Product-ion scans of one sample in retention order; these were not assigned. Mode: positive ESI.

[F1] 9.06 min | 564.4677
309.2904 : 100
310.2938 : 23
311.2965 : 3

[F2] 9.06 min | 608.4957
133.0904 : 3
309.2903 : 100
310.2939 : 22
311.2971 : 2

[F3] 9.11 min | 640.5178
133.0893 : 4
297.2876 : 100
298.2909 : 21
299.2937 : 2
309.2880 : 3
310.2914 : 4

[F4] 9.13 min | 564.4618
309.2870 : 100
310.2903 : 22
311.2934 : 2

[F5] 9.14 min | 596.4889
133.0896 : 3
297.2866 : 100
298.2900 : 21
299.2941 : 2
310.2901 : 2

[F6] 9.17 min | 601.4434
133.0881 : 1
297.2845 : 1
298.2895 : 1
299.2928 : 1
309.2866 : 1
311.3028 : 9
312.3066 : 2
598.4207 : 2
599.4271 : 2
601.4437 : 100

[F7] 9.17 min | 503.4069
252.1458 : 2
264.1439 : 2
297.2864 : 27
309.2864 : 100
310.2903 : 23
311.2941 : 3

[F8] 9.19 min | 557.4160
89.0619 : 1
133.0919 : 1
297.2853 : 1
298.2869 : 1
299.2937 : 1
309.2865 : 2
311.3021 : 15
312.3059 : 4
364.1623 : 1
554.4017 : 1
555.4003 : 1
557.4158 : 100

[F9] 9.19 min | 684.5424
89.0634 : 2
133.0890 : 5
283.2689 : 6
297.2863 : 100
298.2892 : 20
299.2950 : 2
309.2863 : 3
682.4373 : 6
682.9387 : 4

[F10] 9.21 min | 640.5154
89.0628 : 2
133.0895 : 4
297.2862 : 100
298.2893 : 21
299.2924 : 2

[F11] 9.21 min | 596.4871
133.0895 : 3
297.2862 : 100
298.2896 : 21
299.2935 : 2
311.3018 : 3

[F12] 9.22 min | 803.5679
133.0885 : 1
283.2701 : 2
323.3026 : 5
324.3061 : 5
325.3098 : 2
800.6106 : 1
803.5687 : 100

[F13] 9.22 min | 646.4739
87.0479 : 2
89.0595 : 2
133.0891 : 5
281.2556 : 2
307.2683 : 2
309.2862 : 26
310.2874 : 3
311.3021 : 5
323.3021 : 54
324.3042 : 8
337.3184 : 4
375.2119 : 2
559.3583 : 3
643.4509 : 4
644.3511 : 2
644.4213 : 3
644.4597 : 4
646.4734 : 100

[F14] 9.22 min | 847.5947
89.0630 : 1
133.0889 : 3
177.1157 : 1
283.2675 : 1
309.2867 : 3
310.2904 : 1
323.3026 : 7
324.3052 : 7
325.3102 : 2
339.3342 : 1
844.5790 : 1
844.6367 : 1
845.5676 : 1
847.5957 : 100

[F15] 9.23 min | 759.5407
283.2703 : 2
323.3016 : 3
324.3055 : 4
325.3085 : 2
759.5408 : 100

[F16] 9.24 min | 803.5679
133.0896 : 1
283.2716 : 1
309.2877 : 1
323.3025 : 5
324.3059 : 5
325.3088 : 1
803.5682 : 100

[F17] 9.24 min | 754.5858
89.0624 : 2
133.0891 : 7
177.1164 : 3
283.2698 : 3
323.3024 : 100
324.3058 : 22
325.3090 : 3
737.5575 : 3
754.5845 : 5

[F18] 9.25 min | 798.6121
89.0631 : 5
133.0887 : 9
177.1163 : 3
309.2866 : 41
310.2909 : 11
311.2963 : 2
323.3023 : 100
324.3051 : 21
325.3089 : 3
367.3305 : 3
781.5835 : 3
796.5344 : 2
798.6115 : 6

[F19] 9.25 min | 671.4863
133.0899 : 1
269.2532 : 1
283.2690 : 2
309.2845 : 2
323.3039 : 2
324.3045 : 3
325.3075 : 2
654.2227 : 4
655.2305 : 10
656.2330 : 5
657.2347 : 1
668.4595 : 3
668.9286 : 1
669.4626 : 3
671.4865 : 100

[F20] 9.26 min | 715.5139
283.2704 : 2
323.3030 : 2
324.3061 : 3
325.3095 : 1
715.5140 : 100

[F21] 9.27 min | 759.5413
133.0897 : 1
184.0784 : 1
283.2693 : 2
309.2892 : 1
323.3018 : 3
324.3055 : 4
325.3089 : 1
756.5137 : 1
757.5213 : 1
759.5409 : 100

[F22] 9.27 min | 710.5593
89.0626 : 2
133.0892 : 6
177.1169 : 2
283.2705 : 3
323.3025 : 100
324.3060 : 24
325.3091 : 3
693.5317 : 3
710.5579 : 3

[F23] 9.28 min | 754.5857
89.0620 : 3
133.0886 : 10
177.1168 : 4
283.2715 : 2
309.2864 : 88
310.2900 : 21
311.2921 : 3
323.3026 : 100
324.3059 : 23
325.3101 : 3
751.5084 : 2
754.5831 : 4

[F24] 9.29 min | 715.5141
283.2702 : 5
284.2726 : 1
309.2885 : 1
323.3021 : 3
324.3057 : 3
325.3090 : 2
712.4866 : 1
713.4830 : 1
715.5132 : 100

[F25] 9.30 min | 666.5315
133.0893 : 4
283.2705 : 3
323.3026 : 100
324.3057 : 24
325.3087 : 3

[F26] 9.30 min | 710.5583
89.0631 : 4
133.0893 : 7
177.1144 : 3
283.2697 : 5
309.2867 : 72
310.2895 : 18
311.2927 : 2
323.3024 : 100
324.3060 : 24
325.3102 : 2
710.5580 : 2

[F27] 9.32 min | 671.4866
283.2706 : 7
284.2741 : 1
309.2858 : 1
323.3016 : 2
324.3062 : 3
325.3081 : 2
668.4491 : 1
669.4479 : 1
671.4869 : 100

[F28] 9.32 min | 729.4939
309.2873 : 4
310.2897 : 4
311.2940 : 2
727.5117 : 3
729.4934 : 100

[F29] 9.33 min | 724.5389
133.0879 : 3
309.2865 : 100
310.2896 : 23
311.2979 : 6
335.3027 : 3
724.5395 : 7

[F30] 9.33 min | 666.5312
133.0885 : 5
177.1161 : 2
283.2687 : 7
309.2864 : 100
310.2893 : 27
311.2913 : 2
323.3020 : 73
324.3053 : 16
325.3074 : 2

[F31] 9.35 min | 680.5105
309.2866 : 100
310.2897 : 22
311.2968 : 4
680.5090 : 4

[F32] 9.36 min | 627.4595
87.0482 : 1
133.0904 : 1
281.2561 : 1
283.2703 : 12
284.2761 : 2
309.2862 : 2
323.3050 : 1
324.3069 : 1
325.3106 : 1
542.0336 : 1
623.9042 : 2
624.0482 : 7
624.4083 : 2
625.0544 : 1
625.4390 : 1
627.4593 : 100

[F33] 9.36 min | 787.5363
87.0467 : 1
89.0633 : 1
133.0885 : 2
177.1178 : 1
184.0778 : 1
309.2870 : 8
310.2904 : 5
311.3016 : 27
312.3053 : 5
313.3073 : 1
769.5859 : 1
784.5845 : 1
785.5534 : 1
787.5363 : 100

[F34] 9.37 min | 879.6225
133.0898 : 1
309.2858 : 1
311.3023 : 7
312.3061 : 6
313.3096 : 2
875.5951 : 1
875.6709 : 1
876.5978 : 1
876.6741 : 1
877.6022 : 1
879.6229 : 100

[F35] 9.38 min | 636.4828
309.2863 : 100
310.2900 : 22
311.2965 : 4
636.4835 : 3

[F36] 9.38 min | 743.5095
89.0628 : 1
133.0890 : 1
177.1172 : 1
309.2870 : 5
310.2894 : 4
311.3019 : 20
312.3055 : 4
740.4796 : 1
740.5580 : 1
740.9811 : 1
741.5266 : 1
743.5091 : 100

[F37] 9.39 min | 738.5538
87.0470 : 8
133.0888 : 2
309.2865 : 100
310.2898 : 22
311.3013 : 18
312.3047 : 2
738.5541 : 11

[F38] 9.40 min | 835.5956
133.0888 : 1
311.3021 : 5
312.3055 : 6
313.3081 : 1
832.5684 : 1
832.6470 : 1
833.5773 : 1
835.5957 : 100

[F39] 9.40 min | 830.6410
89.0625 : 3
133.0892 : 8
177.1165 : 4
309.2854 : 2
311.3022 : 100
312.3054 : 22
313.3083 : 2
813.6118 : 3
830.6397 : 8

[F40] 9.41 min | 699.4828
133.0893 : 1
184.0778 : 3
309.2863 : 4
310.2901 : 3
311.3015 : 16
312.3050 : 3
696.4513 : 2
696.9520 : 2
697.4598 : 1
699.4825 : 100

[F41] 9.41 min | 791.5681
311.3020 : 4
312.3056 : 4
313.3094 : 1
788.5408 : 1
789.5479 : 1
791.5684 : 100

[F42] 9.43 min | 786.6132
89.0625 : 3
133.0894 : 7
177.1167 : 3
311.3024 : 100
312.3059 : 21
313.3089 : 2
769.5865 : 2
786.6132 : 6

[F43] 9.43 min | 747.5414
311.3024 : 3
312.3052 : 3
313.3087 : 1
744.5142 : 1
745.5223 : 1
747.5414 : 100

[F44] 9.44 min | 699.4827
133.0898 : 4
184.0776 : 5
309.2868 : 4
311.3024 : 100
312.3060 : 20
313.3091 : 3
681.5316 : 2
699.4830 : 36

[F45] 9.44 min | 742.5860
89.0627 : 2
133.0891 : 6
177.1164 : 3
311.3025 : 100
312.3061 : 22
313.3087 : 2
725.5589 : 3
742.5859 : 5

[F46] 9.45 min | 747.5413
311.3024 : 3
312.3057 : 3
313.3086 : 1
744.5129 : 2
745.5229 : 1
747.5416 : 100

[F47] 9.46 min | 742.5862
89.0626 : 3
133.0893 : 6
177.1163 : 2
309.2865 : 2
311.3024 : 100
312.3058 : 21
313.3087 : 2
725.5602 : 2
742.5867 : 4

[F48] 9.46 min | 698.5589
133.0894 : 5
311.3026 : 100
312.3061 : 22
313.3095 : 3
681.5332 : 2
698.5591 : 3

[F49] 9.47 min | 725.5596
89.0623 : 3
133.0895 : 5
177.1177 : 2
297.2858 : 4
309.2849 : 6
311.3022 : 100
312.3066 : 19
313.3089 : 2
722.4966 : 4

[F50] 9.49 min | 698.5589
89.0623 : 3
133.0896 : 4
309.2879 : 3
311.3023 : 100
312.3055 : 22
313.3082 : 2

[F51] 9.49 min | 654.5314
133.0892 : 3
311.3026 : 100
312.3059 : 22
313.3090 : 2

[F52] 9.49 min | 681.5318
89.0625 : 2
133.0891 : 6
297.2863 : 4
309.2866 : 9
310.2897 : 3
311.3025 : 100
312.3056 : 24
313.3094 : 3
678.4722 : 3

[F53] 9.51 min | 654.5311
133.0889 : 3
309.2872 : 5
311.3022 : 100
312.3059 : 23
313.3080 : 3

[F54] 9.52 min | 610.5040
133.0891 : 3
311.3022 : 100
312.3054 : 22
313.3081 : 2

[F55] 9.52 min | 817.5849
133.0882 : 1
184.0789 : 1
309.2845 : 1
337.3190 : 5
338.3219 : 6
339.3252 : 2
814.6284 : 1
817.5844 : 100

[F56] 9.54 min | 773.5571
133.0884 : 1
337.3190 : 4
338.3218 : 4
339.3255 : 1
773.5566 : 100

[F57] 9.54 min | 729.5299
337.3181 : 2
338.3220 : 3
339.3248 : 1
729.5297 : 100

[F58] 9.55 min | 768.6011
89.0623 : 3
133.0892 : 7
177.1159 : 3
309.2863 : 6
337.3184 : 100
338.3218 : 24
339.3247 : 3
768.6004 : 6

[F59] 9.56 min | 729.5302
337.3183 : 2
338.3221 : 3
339.3256 : 1
729.5301 : 100

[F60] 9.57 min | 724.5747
89.0618 : 3
133.0892 : 5
177.1160 : 2
309.2876 : 4
337.3186 : 100
338.3220 : 23
339.3252 : 3
724.5731 : 4

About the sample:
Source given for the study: food metagenome
Instrument: maXis
Run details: method: C18 RP-UHPLC, positive mode, maXis Impact; extract: ethanol
Project: GFOP - Food - Plate8 normalLQ
